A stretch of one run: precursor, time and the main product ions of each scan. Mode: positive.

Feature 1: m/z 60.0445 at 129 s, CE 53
-----
50.1336/1
50.1818/1
51.7208/1
51.9375/1
60.0448/100
-----

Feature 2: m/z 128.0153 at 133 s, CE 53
-----
64.0264/40
66.8918/35
90.0423/55
96.8951/39
102.0467/100
119.0607/36
128.0160/94
-----

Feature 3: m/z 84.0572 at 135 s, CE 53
-----
56.0499/100
67.5630/24
80.8305/25
-----

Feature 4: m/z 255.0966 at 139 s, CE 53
-----
86.9575/27
116.0581/38
142.0739/97
143.0815/79
170.0689/47
178.0505/54
180.9647/29
255.0976/100
-----

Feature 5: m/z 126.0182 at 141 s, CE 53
-----
61.7221/22
80.4847/24
81.2405/33
90.0425/29
91.9492/41
126.0195/100
-----

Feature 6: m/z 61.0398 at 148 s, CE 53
-----
51.5226/2
53.2003/2
56.2445/2
56.7697/2
61.0401/100
-----

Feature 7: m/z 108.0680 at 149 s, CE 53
-----
56.7221/98
95.4110/100
-----

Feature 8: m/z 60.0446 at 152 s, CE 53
-----
51.1705/1
52.1234/1
54.3630/1
60.0448/100
-----

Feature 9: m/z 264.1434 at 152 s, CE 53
-----
69.0796/71
86.0968/100
89.0801/65
94.0333/65
124.1486/60
132.1024/61
183.0940/64
-----

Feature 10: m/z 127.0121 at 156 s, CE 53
-----
52.5332/37
57.6322/37
69.4447/39
82.5552/38
86.0602/100
90.4099/44
93.4587/53
104.3065/44
-----

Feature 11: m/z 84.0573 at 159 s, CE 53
-----
56.0500/100
-----

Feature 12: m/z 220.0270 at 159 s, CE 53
-----
60.0917/67
108.0239/72
111.9360/89
122.0605/100
-----

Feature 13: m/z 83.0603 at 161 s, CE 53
-----
56.0499/100
-----

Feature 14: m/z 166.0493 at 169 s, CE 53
-----
63.0234/4
89.0388/30
90.0467/11
98.9999/17
125.0157/100
166.0511/6
-----

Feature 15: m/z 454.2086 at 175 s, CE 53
-----
54.0753/19
91.9512/23
102.9126/26
125.0156/100
238.1011/31
-----

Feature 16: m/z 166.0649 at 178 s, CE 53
-----
59.0626/5
61.0021/4
63.0233/4
89.0388/28
90.0466/11
98.9999/16
125.0156/100
-----

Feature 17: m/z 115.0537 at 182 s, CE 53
-----
65.0389/10
65.9428/6
70.0655/8
89.0388/19
115.0546/100
-----

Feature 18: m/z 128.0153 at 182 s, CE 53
-----
63.0229/8
68.0229/9
78.0468/21
90.0423/46
91.0498/15
100.9967/12
102.0004/17
102.0468/67
128.0160/100
-----

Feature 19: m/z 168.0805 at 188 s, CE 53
-----
63.0233/4
89.0388/29
90.0467/11
100.9970/16
127.0127/100
-----

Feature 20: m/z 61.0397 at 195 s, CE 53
-----
59.7569/2
61.0401/100
-----

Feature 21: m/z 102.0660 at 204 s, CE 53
-----
61.0401/100
-----

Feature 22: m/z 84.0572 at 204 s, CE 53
-----
56.0499/100
-----

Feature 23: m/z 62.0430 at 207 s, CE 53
-----
62.0371/59
62.0434/100
-----

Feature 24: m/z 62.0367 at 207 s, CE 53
-----
62.0371/57
62.0434/100
-----

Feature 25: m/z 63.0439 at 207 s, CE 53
-----
52.9430/1
56.6309/1
63.0443/100
-----

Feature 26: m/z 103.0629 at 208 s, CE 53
-----
61.0401/100
62.0371/29
62.0434/46
-----

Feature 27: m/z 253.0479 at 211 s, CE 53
-----
58.2863/100
70.6920/89
90.4091/88
126.9603/95
-----

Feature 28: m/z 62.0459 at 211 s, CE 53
-----
62.0371/67
62.0435/100
-----

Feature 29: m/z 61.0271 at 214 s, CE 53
-----
61.0401/100
-----

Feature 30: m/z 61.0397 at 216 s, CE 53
-----
61.0401/100
-----

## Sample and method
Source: Rattus norvegicus
Acquired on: Thermo Q Exactive Orbitrap
Material: serum
Time: 3 weeks treatment
Treatment: fluoxetine
Health: chronic social isolation (depression model)
Dose: 15 mg/kg/day
Sample: group: Chronic social isolation
Project: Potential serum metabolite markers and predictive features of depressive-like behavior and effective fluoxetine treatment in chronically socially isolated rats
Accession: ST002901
